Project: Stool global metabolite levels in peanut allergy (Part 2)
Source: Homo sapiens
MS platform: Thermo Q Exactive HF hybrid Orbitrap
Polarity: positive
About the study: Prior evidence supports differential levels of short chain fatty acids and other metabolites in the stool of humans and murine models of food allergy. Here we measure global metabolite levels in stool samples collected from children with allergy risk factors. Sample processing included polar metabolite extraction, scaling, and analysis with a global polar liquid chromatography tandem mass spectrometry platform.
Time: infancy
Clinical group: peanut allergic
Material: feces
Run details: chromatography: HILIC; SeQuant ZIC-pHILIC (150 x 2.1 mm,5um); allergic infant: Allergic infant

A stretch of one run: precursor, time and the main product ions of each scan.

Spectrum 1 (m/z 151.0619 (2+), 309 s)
m/z 55.030 | int 1; m/z 71.359 | int 1; m/z 77.697 | int 1; m/z 77.701 | int 1; m/z 77.936 | int 1; m/z 81.190 | int 1; m/z 82.041 | int 3; m/z 84.918 | int 1; m/z 84.923 | int 1; m/z 88.915 | int 1
m/z 94.041 | int 5; m/z 102.751 | int 1; m/z 110.035 | int 15; m/z 151.062 | int 100

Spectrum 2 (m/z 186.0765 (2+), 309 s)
m/z 68.051 | int 4; m/z 98.061 | int 3; m/z 112.076 | int 30; m/z 126.056 | int 10; m/z 138.055 | int 15; m/z 140.071 | int 100; m/z 140.107 | int 20; m/z 144.066 | int 8; m/z 168.066 | int 13; m/z 186.076 | int 33

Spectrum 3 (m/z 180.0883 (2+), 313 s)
m/z 55.030 | int 1; m/z 56.966 | int 1; m/z 71.061 | int 3; m/z 77.936 | int 1; m/z 82.041 | int 1; m/z 89.060 | int 1; m/z 110.035 | int 13; m/z 113.092 | int 1; m/z 116.034 | int 1; m/z 133.118 | int 22
m/z 135.030 | int 3; m/z 137.082 | int 1; m/z 153.040 | int 3; m/z 180.088 | int 100

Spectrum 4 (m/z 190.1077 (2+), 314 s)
m/z 72.082 | int 63; m/z 74.061 | int 41; m/z 84.082 | int 31; m/z 86.061 | int 33; m/z 102.056 | int 19; m/z 112.076 | int 30; m/z 116.050 | int 20; m/z 117.055 | int 85; m/z 128.071 | int 19; m/z 130.087 | int 88
m/z 144.102 | int 31; m/z 162.055 | int 58; m/z 172.097 | int 36; m/z 190.107 | int 100

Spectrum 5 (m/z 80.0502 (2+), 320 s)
m/z 53.040 | int 2; m/z 80.050 | int 100

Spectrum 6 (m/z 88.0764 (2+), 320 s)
m/z 53.040 | int 6; m/z 70.066 | int 100; m/z 71.050 | int 13; m/z 88.076 | int 62

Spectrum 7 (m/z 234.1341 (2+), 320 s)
m/z 57.034 | int 8; m/z 74.061 | int 35; m/z 75.064 | int 10; m/z 86.097 | int 59; m/z 87.100 | int 48; m/z 88.076 | int 21; m/z 101.060 | int 17; m/z 112.076 | int 53; m/z 132.102 | int 13; m/z 133.105 | int 9
m/z 188.128 | int 39; m/z 188.147 | int 11; m/z 198.111 | int 10; m/z 234.132 | int 100

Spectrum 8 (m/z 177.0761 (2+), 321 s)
m/z 57.034 | int 57; m/z 59.050 | int 4; m/z 69.034 | int 100; m/z 71.014 | int 5; m/z 71.050 | int 15; m/z 73.029 | int 12; m/z 81.034 | int 14; m/z 85.714 | int 4; m/z 99.045 | int 44; m/z 101.024 | int 4
m/z 107.874 | int 3; m/z 117.055 | int 24; m/z 136.062 | int 5; m/z 159.065 | int 22

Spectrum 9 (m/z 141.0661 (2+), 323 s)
m/z 68.050 | int 9; m/z 81.045 | int 25; m/z 82.053 | int 24; m/z 95.061 | int 30; m/z 111.056 | int 12; m/z 123.056 | int 63; m/z 141.066 | int 100

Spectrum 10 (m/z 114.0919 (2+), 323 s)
m/z 55.055 | int 2; m/z 68.050 | int 19; m/z 69.071 | int 6; m/z 72.045 | int 4; m/z 74.285 | int 1; m/z 77.578 | int 1; m/z 79.055 | int 7; m/z 81.058 | int 1; m/z 86.097 | int 1; m/z 88.780 | int 1
m/z 96.081 | int 10; m/z 107.866 | int 1; m/z 114.092 | int 100; m/z 131.419 | int 1

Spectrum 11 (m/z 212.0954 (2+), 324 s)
m/z 58.066 | int 7; m/z 59.050 | int 1; m/z 70.066 | int 5; m/z 72.082 | int 5; m/z 88.076 | int 2; m/z 90.092 | int 4; m/z 123.011 | int 4; m/z 125.071 | int 6; m/z 166.097 | int 1; m/z 168.069 | int 1
m/z 171.063 | int 1; m/z 177.075 | int 2; m/z 195.077 | int 15; m/z 212.095 | int 100

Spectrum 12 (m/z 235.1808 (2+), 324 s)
m/z 58.066 | int 6; m/z 86.097 | int 100; m/z 235.181 | int 47

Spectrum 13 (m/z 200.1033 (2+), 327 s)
m/z 114.067 | int 100; m/z 200.104 | int 8

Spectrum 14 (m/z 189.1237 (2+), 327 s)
m/z 55.055 | int 11; m/z 72.082 | int 100; m/z 86.097 | int 42; m/z 189.124 | int 7

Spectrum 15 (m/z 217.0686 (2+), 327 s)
m/z 70.066 | int 8; m/z 72.082 | int 14; m/z 77.537 | int 3; m/z 82.066 | int 8; m/z 84.745 | int 3; m/z 84.860 | int 2; m/z 88.727 | int 2; m/z 92.999 | int 2; m/z 100.076 | int 78; m/z 116.071 | int 3
m/z 130.050 | int 6; m/z 217.068 | int 100

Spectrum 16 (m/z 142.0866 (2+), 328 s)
m/z 56.050 | int 1; m/z 68.050 | int 31; m/z 77.935 | int 1; m/z 83.056 | int 1; m/z 86.354 | int 1; m/z 96.081 | int 32; m/z 112.060 | int 1; m/z 124.059 | int 7; m/z 142.086 | int 100

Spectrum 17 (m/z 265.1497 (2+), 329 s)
m/z 60.082 | int 34; m/z 79.055 | int 30; m/z 81.071 | int 25; m/z 85.029 | int 96; m/z 91.055 | int 45; m/z 93.070 | int 30; m/z 95.086 | int 23; m/z 105.071 | int 24; m/z 141.589 | int 32; m/z 167.605 | int 30
m/z 174.612 | int 48; m/z 195.635 | int 100; m/z 223.096 | int 32; m/z 364.247 | int 25

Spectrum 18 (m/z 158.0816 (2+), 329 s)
m/z 67.055 | int 3; m/z 70.066 | int 5; m/z 79.055 | int 3; m/z 80.050 | int 5; m/z 81.058 | int 18; m/z 94.066 | int 6; m/z 96.081 | int 100; m/z 112.076 | int 13; m/z 122.060 | int 7; m/z 140.071 | int 22
m/z 158.081 | int 32

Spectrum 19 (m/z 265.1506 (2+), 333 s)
m/z 60.082 | int 22; m/z 79.055 | int 19; m/z 81.071 | int 18; m/z 85.029 | int 72; m/z 91.055 | int 27; m/z 93.070 | int 21; m/z 105.070 | int 20; m/z 141.589 | int 18; m/z 167.605 | int 17; m/z 174.612 | int 39
m/z 195.636 | int 100; m/z 223.097 | int 17; m/z 300.341 | int 22; m/z 364.247 | int 23

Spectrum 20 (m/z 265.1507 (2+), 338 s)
m/z 60.082 | int 19; m/z 79.055 | int 17; m/z 85.029 | int 64; m/z 91.055 | int 27; m/z 93.071 | int 21; m/z 105.071 | int 15; m/z 141.588 | int 17; m/z 161.605 | int 17; m/z 162.113 | int 15; m/z 167.605 | int 20
m/z 174.612 | int 35; m/z 182.628 | int 18; m/z 195.636 | int 100; m/z 364.249 | int 21

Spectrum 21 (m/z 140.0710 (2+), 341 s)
m/z 67.055 | int 4; m/z 79.055 | int 4; m/z 80.050 | int 6; m/z 81.058 | int 18; m/z 94.066 | int 13; m/z 96.081 | int 100; m/z 122.060 | int 16; m/z 140.071 | int 27

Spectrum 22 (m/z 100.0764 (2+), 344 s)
m/z 55.019 | int 1; m/z 55.055 | int 5; m/z 56.050 | int 10; m/z 57.058 | int 1; m/z 70.066 | int 1; m/z 72.082 | int 9; m/z 75.194 | int 1; m/z 78.499 | int 1; m/z 80.050 | int 3; m/z 82.066 | int 12
m/z 83.086 | int 4; m/z 85.666 | int 1; m/z 100.076 | int 100; m/z 107.856 | int 1

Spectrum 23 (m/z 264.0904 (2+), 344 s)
m/z 126.038 | int 27; m/z 155.040 | int 17; m/z 157.056 | int 6; m/z 170.063 | int 6; m/z 184.043 | int 7; m/z 186.059 | int 73; m/z 200.075 | int 7; m/z 200.128 | int 11; m/z 216.070 | int 5; m/z 228.069 | int 27
m/z 228.123 | int 10; m/z 246.079 | int 33; m/z 246.133 | int 25; m/z 264.090 | int 100

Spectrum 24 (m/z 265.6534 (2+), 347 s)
m/z 60.082 | int 23; m/z 79.055 | int 17; m/z 81.071 | int 15; m/z 85.029 | int 79; m/z 91.055 | int 19; m/z 93.071 | int 19; m/z 105.071 | int 17; m/z 142.090 | int 9; m/z 168.107 | int 15; m/z 175.114 | int 39
m/z 195.636 | int 19; m/z 196.137 | int 100; m/z 300.333 | int 21; m/z 365.252 | int 25

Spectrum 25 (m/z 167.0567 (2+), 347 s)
m/z 55.030 | int 6; m/z 82.041 | int 4; m/z 110.035 | int 32; m/z 124.051 | int 1; m/z 128.046 | int 2; m/z 167.057 | int 100

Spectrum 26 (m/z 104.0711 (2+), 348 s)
m/z 56.050 | int 5; m/z 58.066 | int 29; m/z 60.045 | int 22; m/z 71.873 | int 5; m/z 74.061 | int 56; m/z 75.045 | int 6; m/z 78.260 | int 5; m/z 78.346 | int 6; m/z 78.422 | int 5; m/z 78.427 | int 5
m/z 85.580 | int 5; m/z 86.061 | int 100; m/z 104.071 | int 37; m/z 107.872 | int 5

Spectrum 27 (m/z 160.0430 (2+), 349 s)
m/z 55.055 | int 3; m/z 56.050 | int 4; m/z 58.996 | int 3; m/z 70.066 | int 5; m/z 88.022 | int 4; m/z 96.081 | int 12; m/z 100.076 | int 100; m/z 114.038 | int 22; m/z 114.092 | int 64; m/z 118.065 | int 8
m/z 142.087 | int 4; m/z 160.043 | int 11

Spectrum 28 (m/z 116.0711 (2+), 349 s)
m/z 70.066 | int 100; m/z 77.939 | int 5; m/z 98.061 | int 11; m/z 116.071 | int 59

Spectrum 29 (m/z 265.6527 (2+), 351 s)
m/z 60.082 | int 26; m/z 79.055 | int 18; m/z 81.070 | int 14; m/z 85.029 | int 82; m/z 91.055 | int 23; m/z 93.070 | int 18; m/z 142.090 | int 13; m/z 144.102 | int 14; m/z 168.106 | int 13; m/z 174.613 | int 13
m/z 175.114 | int 31; m/z 195.636 | int 16; m/z 196.138 | int 100; m/z 365.251 | int 21

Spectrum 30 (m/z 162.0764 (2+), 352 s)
m/z 57.034 | int 100; m/z 74.060 | int 6; m/z 83.050 | int 8; m/z 84.045 | int 8; m/z 88.040 | int 7; m/z 90.056 | int 18; m/z 100.076 | int 22; m/z 102.056 | int 7; m/z 116.034 | int 26; m/z 116.071 | int 22
m/z 127.039 | int 43; m/z 144.066 | int 9; m/z 145.050 | int 80; m/z 162.076 | int 8
